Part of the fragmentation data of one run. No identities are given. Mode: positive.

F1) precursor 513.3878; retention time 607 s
strong (>30%): 513.3882
medium (5-30%): 511.3919 451.2206 283.1734 208.8965 204.1095 177.0921 147.0379 133.0830 124.0587

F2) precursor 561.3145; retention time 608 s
strong (>30%): 561.3218 559.3776
medium (5-30%): 559.5106 559.4720 515.3007 495.2314 457.2723 391.0190 310.3051 85.0988

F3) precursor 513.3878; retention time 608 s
strong (>30%): 513.3885 147.0386
medium (5-30%): 511.4029 510.4013 411.3257 328.8499 283.2582 180.8928 87.0441 80.9500

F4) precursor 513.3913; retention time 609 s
strong (>30%): 513.3864 147.0373
medium (5-30%): 511.3485 510.3755 467.4453 370.4471 237.1047 188.0634 176.8152 175.9524

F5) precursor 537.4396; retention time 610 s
strong (>30%): 537.4426 522.5269 479.3270 444.3742 213.1638 199.1487 161.1323 147.1156 145.0997 121.0993

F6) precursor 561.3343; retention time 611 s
strong (>30%): 559.5212 559.3790
medium (5-30%): 558.4021 520.9805 515.3287 337.2225 326.1010 282.2896 220.8974 181.1196

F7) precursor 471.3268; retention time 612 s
strong (>30%): 471.3276
medium (5-30%): 469.3892 469.2978 452.4299 305.0734 283.1703 205.0425 193.1547 177.1097 171.1420

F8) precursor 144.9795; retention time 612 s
strong (>30%): 131.9598 121.9651
medium (5-30%): 144.9807 123.9671

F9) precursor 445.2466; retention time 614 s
strong (>30%): 443.3353 443.2983 401.2379 400.2184 399.2390 329.1028 139.0701 97.0882
medium (5-30%): 339.1687 119.9420

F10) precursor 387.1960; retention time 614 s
strong (>30%): 387.1981
medium (5-30%): 385.2969 385.2553 341.2052 341.1794 339.3408 295.1902 283.1518 271.1181
weak (<5%): 178.1239

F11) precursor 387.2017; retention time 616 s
strong (>30%): 387.1961 385.2556
medium (5-30%): 385.2925 341.0980 340.1233 320.9671 284.1421 175.0316 132.1049 130.0614

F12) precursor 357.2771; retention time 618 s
strong (>30%): 357.2820
medium (5-30%): 355.2521 197.1338 190.9012 167.1054 149.1264 119.0836 107.0863 105.0679 81.0682

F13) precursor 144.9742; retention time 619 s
strong (>30%): 121.9646
medium (5-30%): 131.9602

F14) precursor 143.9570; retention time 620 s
strong (>30%): 121.9665
medium (5-30%): 141.9787 131.9627 121.9438 103.9595

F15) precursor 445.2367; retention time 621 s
strong (>30%): 445.2405
medium (5-30%): 443.3362 443.3046 442.3725 399.2393 399.2083 341.1875 311.1619 173.1394 118.0817

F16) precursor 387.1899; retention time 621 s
strong (>30%): 385.2945 385.2553 133.0808 87.0416
medium (5-30%): 385.2069 341.1949 330.1638 238.1069 223.0607 117.9563

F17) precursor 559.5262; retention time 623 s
strong (>30%): 557.4128 556.5353 556.4158 556.3692 515.3157 469.3343 369.2230 314.2055 203.1255
medium (5-30%): 87.0422

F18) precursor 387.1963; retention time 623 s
strong (>30%): 387.1988 341.1891
medium (5-30%): 385.2830 385.2488 385.1609 342.1873 327.1450 278.1596 259.1341 229.1118

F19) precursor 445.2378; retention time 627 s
strong (>30%): 445.2428
medium (5-30%): 443.3301 443.2882 442.2873 399.2386 345.2230 299.1150 183.1428 181.0491 176.0343

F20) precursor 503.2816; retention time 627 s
strong (>30%): 503.2849
medium (5-30%): 501.3846 501.3162 485.1501 469.3953 457.2828 399.2323 282.2780 89.0615 80.9482

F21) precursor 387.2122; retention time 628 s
strong (>30%): 385.2517
medium (5-30%): 385.3516 371.2191 342.1971 341.1918 271.0639 268.2358 217.0461 105.0692 101.0648

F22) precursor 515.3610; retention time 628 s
strong (>30%): 515.3580
medium (5-30%): 512.5071 455.0401 447.3102 380.0056 137.0345 133.0909
weak (<5%): 513.3461 215.7858 101.0694

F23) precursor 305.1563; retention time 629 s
strong (>30%): 305.1552
medium (5-30%): 303.1871 303.0226 113.0581
weak (<5%): 303.1330 290.2630 81.0686

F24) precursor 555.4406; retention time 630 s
strong (>30%): 555.4413 553.3051 536.5374 335.0952 288.1975 287.1949 195.1381 157.1044 87.0819 87.0470

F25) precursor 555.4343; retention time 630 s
strong (>30%): 555.4343 536.5372 287.1951 87.0421
medium (5-30%): 293.2003 281.3050 203.1283 115.0748 89.0567 88.0465

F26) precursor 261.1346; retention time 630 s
strong (>30%): 261.1317
medium (5-30%): 244.1705 226.2615 161.0780
weak (<5%): 204.9811 179.1053

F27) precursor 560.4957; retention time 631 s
strong (>30%): 557.5430 457.2737 426.3926 359.0757 357.6702 343.2267 256.2645 253.0568 250.1903 183.0608

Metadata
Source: Homo sapiens
Instrument: maXis
Study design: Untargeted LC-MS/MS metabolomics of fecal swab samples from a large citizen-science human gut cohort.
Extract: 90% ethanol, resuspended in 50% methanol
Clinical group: healthy
Material: feces
Title: AmericanGut3K dataset
